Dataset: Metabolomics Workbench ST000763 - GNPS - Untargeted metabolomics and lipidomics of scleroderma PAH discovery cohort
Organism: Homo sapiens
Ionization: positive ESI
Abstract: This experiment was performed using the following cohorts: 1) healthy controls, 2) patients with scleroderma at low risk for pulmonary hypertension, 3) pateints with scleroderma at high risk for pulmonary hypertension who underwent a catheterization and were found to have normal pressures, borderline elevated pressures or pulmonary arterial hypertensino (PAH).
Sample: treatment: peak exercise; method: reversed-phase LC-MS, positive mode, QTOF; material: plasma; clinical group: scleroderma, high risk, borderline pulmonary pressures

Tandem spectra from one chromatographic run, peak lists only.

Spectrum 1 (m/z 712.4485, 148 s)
(712.4493, 100)  (671.2712, 4)  (653.3836, 19)  (653.3298, 1)  (653.3058, 1)  (652.3015, 1)  (652.1339, 1)  (571.3131, 1)  (529.3847, 15)  (529.3369, 1)  (371.2307, 1)  (321.2087, 1)  (184.0768, 1)  (100.1178, 1)  (76.0781, 1)

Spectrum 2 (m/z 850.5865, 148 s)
(850.5990, 100)  (790.5731, 7)  (790.4024, 7)  (730.4206, 5)  (667.4655, 2)  (660.2996, 3)  (659.2868, 22)  (654.3470, 7)  (637.3029, 3)  (568.3398, 3)  (546.3555, 64)  (487.2898, 11)  (487.2762, 3)  (465.2263, 17)  (214.1922, 1)  (214.1586, 13)  (197.1243, 4)

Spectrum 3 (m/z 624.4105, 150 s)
(624.4132, 100)  (607.4927, 2)  (606.4354, 3)  (606.3940, 11)  (589.4535, 7)  (589.4198, 3)  (564.3603, 3)  (564.3298, 3)  (563.1963, 1)  (562.3470, 3)  (520.2771, 2)  (431.3711, 1)  (259.0112, 2)  (184.0921, 1)  (184.0742, 3)  (166.0989, 1)  (166.0871, 1)  (100.1135, 3)  (59.0634, 16)

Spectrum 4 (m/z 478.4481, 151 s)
(478.4524, 100)  (461.3770, 5)  (461.3582, 7)  (443.3438, 12)  (442.3633, 5)  (418.1910, 14)  (418.1753, 14)  (415.3494, 7)  (415.3278, 5)  (404.2907, 5)  (379.2451, 2)  (165.0938, 9)  (149.1025, 11)  (121.0996, 3)  (88.1139, 86)  (88.0761, 13)

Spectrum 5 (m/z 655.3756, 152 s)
(638.3071, 100)  (637.3055, 5)  (582.2452, 33)  (581.2433, 10)  (526.1840, 10)  (525.1793, 5)  (393.0871, 2)  (337.0242, 2)

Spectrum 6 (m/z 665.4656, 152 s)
(665.4605, 100)  (655.3419, 1)  (648.4015, 1)  (638.3095, 5)  (637.3007, 2)  (605.4797, 1)  (605.4241, 1)  (605.3688, 1)  (605.2185, 1)  (582.2505, 2)  (581.2343, 2)  (553.2598, 1)  (526.1796, 1)  (447.1839, 1)  (447.1562, 2)  (317.1331, 1)  (184.0714, 3)  (100.1133, 27)  (83.0873, 1)

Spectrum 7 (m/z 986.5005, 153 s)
(986.4946, 35)  (945.5184, 3)  (682.3603, 80)  (676.2560, 2)  (660.2821, 6)  (659.2739, 3)  (654.3301, 19)  (637.3047, 100)  (617.1815, 2)  (581.2433, 13)  (525.1750, 3)

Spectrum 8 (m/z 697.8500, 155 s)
(697.8494, 13)  (660.2891, 6)  (659.2869, 77)  (638.3069, 31)  (638.1409, 2)  (637.3042, 100)  (582.2483, 7)  (581.2447, 33)  (526.1793, 2)  (525.1768, 6)  (393.0818, 3)  (100.1134, 4)

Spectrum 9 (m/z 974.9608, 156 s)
(974.9590, 71)  (966.4591, 3)  (966.4274, 2)  (660.2889, 3)  (659.2876, 79)  (656.3386, 3)  (655.3405, 4)  (654.3378, 17)  (641.3180, 3)  (640.3159, 5)  (639.3097, 10)  (638.3105, 12)  (637.3044, 100)  (581.2396, 12)

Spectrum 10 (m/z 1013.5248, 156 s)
(1013.5205, 35)  (974.9257, 7)  (737.4092, 4)  (736.4086, 90)  (654.3291, 24)  (638.3077, 4)  (637.3059, 100)  (581.2398, 11)  (100.1138, 3)

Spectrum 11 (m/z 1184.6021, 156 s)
(1184.5969, 43)  (654.3284, 2)  (637.3032, 7)  (548.2994, 11)  (531.2741, 100)  (411.1790, 3)  (397.2012, 6)  (119.0857, 3)

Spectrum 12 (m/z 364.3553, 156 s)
(347.3174, 42)  (151.0973, 100)  (133.0867, 9)  (89.0611, 22)

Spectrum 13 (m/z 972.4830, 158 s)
(972.4799, 23)  (654.3314, 31)  (638.3102, 4)  (637.3043, 100)  (581.2416, 16)

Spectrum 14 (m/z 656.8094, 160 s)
(656.8089, 14)  (654.3368, 7)  (640.3152, 6)  (639.3117, 100)  (638.3265, 2)  (638.3009, 2)  (637.3052, 58)  (583.2492, 30)  (582.2484, 8)  (581.2405, 20)  (527.1849, 7)  (526.1840, 4)  (525.1810, 7)  (394.0918, 2)  (393.0819, 2)

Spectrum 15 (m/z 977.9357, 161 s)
(977.9365, 100)  (947.7860, 17)  (660.2866, 44)  (659.2989, 26)  (659.2783, 7)

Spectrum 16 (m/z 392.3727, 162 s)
(392.3737, 100)  (375.1997, 1)  (374.2912, 1)  (357.3008, 4)  (347.3148, 3)  (331.9961, 1)  (310.2072, 1)  (310.1693, 1)  (309.1888, 1)  (309.1546, 3)  (283.2602, 1)  (280.1649, 2)  (279.1478, 1)  (271.9424, 4)  (265.1106, 1)  (262.1490, 1)  (168.0390, 2)  (167.0346, 3)  (151.0971, 9)  (150.0261, 10)  (149.0238, 21)  (133.0824, 1)  (127.0863, 1)  (100.1137, 1)  (89.0582, 1)  (88.1139, 1)  (84.0849, 1)  (71.0868, 1)

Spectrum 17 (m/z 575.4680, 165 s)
(575.4642, 100)  (557.4564, 47)  (539.4425, 15)  (531.2751, 3)  (529.4516, 2)  (521.4572, 2)  (521.4282, 2)  (515.3667, 2)  (515.3356, 11)  (475.3817, 2)  (461.3703, 9)  (457.3716, 2)  (447.3578, 2)  (447.3496, 7)  (433.1503, 22)  (409.3085, 2)  (403.3589, 4)  (389.3420, 3)  (387.3530, 2)  (377.0864, 16)  (339.2709, 3)  (325.2009, 2)  (321.2701, 2)  (269.2211, 2)  (171.1017, 4)  (119.0813, 2)  (100.1121, 2)  (88.1116, 2)

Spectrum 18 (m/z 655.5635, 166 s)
(655.5613, 20)  (638.3091, 100)  (582.2456, 31)  (581.2396, 5)  (526.1826, 6)  (525.1795, 3)  (59.0631, 3)

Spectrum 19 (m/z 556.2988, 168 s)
(539.2546, 100)  (483.1967, 10)  (371.2284, 3)  (253.1230, 3)  (231.0774, 5)  (175.0138, 4)  (159.0798, 18)  (107.0496, 2)  (100.1127, 4)

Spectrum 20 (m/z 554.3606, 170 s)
(554.3630, 100)  (537.4403, 14)  (519.1369, 5)  (429.0891, 5)  (420.1855, 21)  (419.1816, 8)  (371.1003, 100)  (355.0705, 64)  (327.2039, 16)  (297.0780, 6)  (281.0511, 16)  (266.9988, 19)  (223.0625, 23)  (207.0339, 4)  (100.1126, 32)

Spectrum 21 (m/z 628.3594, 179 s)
(611.4129, 18)  (611.3849, 13)  (593.4771, 8)  (568.1620, 9)  (531.2775, 36)  (531.2520, 8)  (518.2474, 10)  (508.3281, 4)  (439.1990, 5)  (435.3710, 20)  (434.3647, 22)  (433.3854, 5)  (433.3619, 2)  (415.2621, 6)  (395.1870, 4)  (371.0839, 2)  (220.1780, 71)  (219.1723, 100)  (203.1420, 4)  (168.0771, 4)  (167.0709, 10)  (119.0871, 7)  (98.0983, 9)  (98.0764, 2)  (97.0784, 8)  (88.1152, 5)

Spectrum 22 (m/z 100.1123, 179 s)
(100.1142, 62)  (83.0875, 73)  (55.0578, 100)  (53.0419, 4)

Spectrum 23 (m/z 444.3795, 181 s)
(444.3761, 100)  (427.3088, 4)  (409.3742, 1)  (399.2581, 8)  (391.3637, 2)  (381.3842, 7)  (381.3650, 6)  (342.2491, 4)  (324.2409, 2)  (315.1856, 6)  (310.2097, 5)  (199.0694, 7)  (100.1161, 7)  (83.0884, 2)  (59.0618, 41)

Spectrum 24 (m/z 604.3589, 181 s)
(587.3386, 100)  (587.3150, 47)  (587.2456, 18)  (559.3557, 13)  (544.3521, 13)  (542.2689, 9)  (531.2783, 54)  (531.2566, 13)  (435.1754, 11)  (308.2242, 6)  (184.0728, 5)  (183.0412, 7)  (181.1253, 7)  (100.1147, 13)  (88.1143, 3)  (88.0753, 5)  (74.0979, 62)

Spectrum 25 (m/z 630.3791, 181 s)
(630.3795, 100)  (531.2758, 67)  (411.1830, 4)  (397.2011, 7)  (307.1182, 3)  (263.1281, 5)  (133.0651, 3)  (119.0859, 13)  (100.1136, 25)  (83.0870, 2)

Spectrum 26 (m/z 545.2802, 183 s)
(545.2793, 69)  (439.2192, 6)  (435.1661, 100)  (397.1946, 9)  (379.1103, 13)  (361.0906, 4)  (321.2434, 3)  (229.0006, 41)  (184.0697, 3)  (183.0377, 23)  (133.0984, 6)  (119.0857, 11)

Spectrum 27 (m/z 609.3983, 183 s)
(609.3970, 100)  (574.4982, 4)  (574.4669, 2)  (489.3281, 4)  (433.3667, 58)  (431.9802, 2)  (167.0676, 14)  (100.1141, 1)  (59.0608, 3)

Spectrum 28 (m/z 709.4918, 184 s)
(709.4859, 100)  (651.3855, 14)  (649.4472, 14)  (649.2994, 2)  (608.4989, 11)  (365.3278, 2)  (365.1410, 2)  (327.2259, 1)  (324.2221, 4)  (323.2287, 1)  (323.2170, 6)  (242.0681, 1)  (184.0693, 4)  (101.1172, 1)  (100.1131, 8)  (55.0568, 1)

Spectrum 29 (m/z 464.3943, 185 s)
(464.3935, 100)  (447.3650, 5)  (447.3388, 2)  (447.3203, 1)  (447.1996, 2)  (447.1681, 2)  (447.1155, 4)  (446.3652, 3)  (431.0939, 2)  (429.0889, 2)  (423.1872, 4)  (405.2298, 11)  (382.2616, 2)  (382.2180, 2)  (380.2234, 2)  (341.1947, 4)  (315.2865, 1)  (306.1487, 1)  (269.2016, 1)  (265.1666, 1)  (221.1352, 2)  (183.2052, 1)  (177.1146, 2)  (133.0855, 7)  (100.1136, 3)  (89.0638, 2)  (89.0576, 2)  (74.1021, 2)

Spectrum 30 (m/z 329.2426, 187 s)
(329.2433, 100)  (312.2988, 1)  (312.2514, 1)  (312.1841, 1)  (311.1625, 1)  (252.9973, 7)  (250.9971, 2)  (186.1161, 1)  (176.9890, 4)  (174.9917, 6)  (142.0789, 1)  (100.1167, 1)  (98.9855, 11)  (80.9715, 1)

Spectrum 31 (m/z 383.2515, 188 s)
(383.2519, 36)  (323.2263, 100)

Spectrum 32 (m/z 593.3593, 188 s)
(593.3638, 100)  (591.4871, 1)  (576.4650, 10)  (575.5046, 1)  (575.4635, 2)  (558.4626, 6)  (558.4227, 2)  (475.2991, 16)  (452.3762, 1)  (419.2316, 17)  (363.1722, 30)  (307.1091, 11)  (282.2465, 1)  (279.2278, 2)  (277.2213, 1)  (251.0547, 1)  (251.0448, 4)

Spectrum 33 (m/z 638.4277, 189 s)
(638.4266, 100)  (621.4601, 2)  (621.3099, 8)  (620.3383, 1)  (603.1655, 2)  (602.4843, 1)  (593.3577, 7)  (582.2447, 6)  (553.2501, 1)  (526.1992, 1)  (475.3061, 2)  (419.2330, 2)  (363.1834, 1)  (363.1656, 1)  (338.0179, 1)  (184.0683, 1)  (100.1124, 1)  (59.0637, 18)

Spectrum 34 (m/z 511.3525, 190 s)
(511.3484, 100)  (493.3206, 1)  (455.1407, 1)  (367.2819, 1)  (343.2262, 1)  (331.2174, 1)  (323.1476, 1)  (227.0663, 1)  (185.0708, 2)  (184.0726, 3)  (59.0641, 16)

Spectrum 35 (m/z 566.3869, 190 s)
(549.4576, 3)  (549.3797, 2)  (549.3602, 2)  (548.4800, 2)  (548.4228, 2)  (548.3762, 100)  (531.4478, 5)  (459.3189, 5)  (444.3841, 3)  (429.3767, 2)  (251.1946, 5)  (237.1831, 2)  (165.0910, 3)  (151.0804, 2)

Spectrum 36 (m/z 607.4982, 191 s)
(607.4942, 32)  (431.3867, 100)  (430.3821, 5)  (323.2262, 43)  (165.0915, 37)

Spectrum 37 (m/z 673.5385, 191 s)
(673.5327, 72)  (613.5040, 10)  (613.4340, 2)  (574.3979, 3)  (389.2641, 7)  (367.2793, 17)  (329.2422, 100)

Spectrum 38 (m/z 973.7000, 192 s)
(913.6705, 4)  (913.6439, 4)  (689.4955, 25)  (629.4826, 3)  (629.4008, 100)  (615.4571, 4)  (453.3727, 3)

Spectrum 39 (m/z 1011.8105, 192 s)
(1011.8058, 100)  (951.7674, 2)  (951.6245, 18)  (727.5420, 12)  (667.5156, 96)  (667.3512, 3)  (653.4954, 2)  (383.2484, 2)  (309.2112, 4)

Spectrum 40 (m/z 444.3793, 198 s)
(444.3798, 100)  (427.3622, 4)  (427.3353, 3)  (427.3134, 5)  (427.2936, 3)  (426.3308, 4)  (399.3362, 3)  (399.2449, 24)  (384.2511, 4)  (383.2515, 4)  (381.3735, 7)  (363.3572, 2)  (342.2415, 2)  (340.0101, 3)  (324.2314, 27)  (323.2444, 2)  (323.2245, 8)  (315.1742, 9)  (310.2148, 3)  (309.2014, 3)  (299.1578, 8)  (217.9758, 3)  (199.0731, 3)  (185.1166, 5)  (184.0701, 2)  (102.1248, 3)  (100.1147, 26)  (59.0633, 37)

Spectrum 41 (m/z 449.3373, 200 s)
(449.3380, 100)  (432.3375, 6)  (414.3316, 3)  (408.2716, 2)  (408.1997, 2)  (389.2416, 6)  (366.1790, 2)  (349.2522, 2)  (59.0629, 66)

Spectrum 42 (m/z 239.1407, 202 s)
(239.1428, 100)  (197.1369, 4)  (197.1002, 11)  (197.0893, 8)  (170.0877, 2)  (170.0777, 10)  (169.1080, 2)  (163.0746, 9)  (155.0487, 15)  (154.0851, 9)  (152.0802, 1)  (138.0519, 3)  (133.0830, 2)  (128.0335, 7)  (127.0882, 6)  (127.0527, 10)  (126.0786, 2)  (113.0504, 4)  (110.0265, 5)  (105.0358, 9)  (105.0283, 2)  (95.0597, 2)  (85.0445, 2)  (84.0833, 10)  (84.0537, 1)  (84.0436, 2)  (77.0364, 5)  (59.0530, 3)

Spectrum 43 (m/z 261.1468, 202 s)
(244.1147, 9)  (220.0929, 19)  (219.0531, 4)  (202.1363, 4)  (201.0672, 24)  (201.0248, 14)  (200.0593, 12)  (200.0218, 8)  (191.0738, 8)  (160.0341, 41)  (160.0041, 15)  (159.0280, 31)  (158.9989, 55)  (156.9760, 4)  (141.0068, 48)  (140.0072, 35)  (134.0699, 10)  (99.9788, 55)  (98.9757, 100)  (88.1122, 3)  (54.9871, 4)

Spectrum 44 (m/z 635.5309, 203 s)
(635.5328, 100)  (618.3502, 4)  (618.3045, 13)  (536.3228, 3)  (506.2025, 10)  (367.2452, 1)  (355.2141, 17)  (337.2215, 4)  (276.0984, 4)  (165.0879, 2)  (163.1108, 3)  (100.1135, 1)  (59.0638, 19)

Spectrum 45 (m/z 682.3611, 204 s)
(682.3652, 100)  (665.3549, 13)  (664.4137, 2)  (637.3354, 22)  (637.2901, 2)  (622.3841, 1)  (622.1693, 1)  (608.2592, 1)  (597.3851, 1)  (583.3900, 1)  (581.2811, 2)  (531.2718, 9)  (429.1850, 1)  (411.1763, 1)  (353.1971, 3)  (307.1229, 1)  (307.1006, 1)  (279.1244, 1)  (237.1665, 3)  (235.1452, 1)  (192.1072, 1)  (191.1128, 1)  (165.0362, 1)  (133.0652, 2)  (119.0859, 3)  (59.0708, 1)  (59.0654, 1)

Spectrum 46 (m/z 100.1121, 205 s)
(100.1147, 63)  (83.0880, 72)  (55.0581, 100)  (53.0416, 4)

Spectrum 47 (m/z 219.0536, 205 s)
(203.1503, 5)  (159.0313, 41)  (158.9980, 22)  (99.9818, 2)  (98.9756, 100)  (96.9995, 3)  (71.9545, 5)  (54.9901, 9)

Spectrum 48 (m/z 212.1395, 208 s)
(212.1367, 100)  (195.1388, 8)  (195.1255, 30)  (170.1289, 13)  (170.0912, 15)  (153.0995, 5)  (133.0827, 26)  (128.0459, 42)  (89.0612, 26)  (84.0784, 29)

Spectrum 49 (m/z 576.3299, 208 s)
(576.3307, 85)  (559.4615, 11)  (558.4643, 7)  (531.2772, 100)  (529.5853, 2)  (477.3582, 4)  (411.1779, 11)  (397.2022, 20)  (307.1188, 3)  (263.1257, 7)  (243.0970, 2)  (235.1525, 4)  (133.0658, 7)  (119.0854, 33)  (100.1131, 2)

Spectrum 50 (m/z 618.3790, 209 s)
(618.3711, 100)  (601.5155, 1)  (601.4567, 2)  (559.1530, 4)  (558.3484, 1)  (531.2734, 18)  (506.1751, 1)  (498.1906, 1)  (454.1878, 1)  (411.1639, 1)  (397.1979, 2)  (307.1189, 1)  (263.1334, 1)  (133.0634, 1)  (119.0850, 3)  (88.1136, 13)  (88.0767, 4)

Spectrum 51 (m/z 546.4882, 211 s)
(546.4868, 100)  (529.4240, 7)  (529.4048, 3)  (528.2943, 2)  (500.4416, 2)  (487.2918, 1)  (447.3767, 11)  (447.2497, 2)  (446.3669, 2)  (444.9886, 2)  (429.3660, 24)  (428.3721, 4)  (385.2663, 2)  (165.0848, 3)  (157.1164, 1)  (100.1128, 49)  (83.0875, 4)  (55.0569, 1)
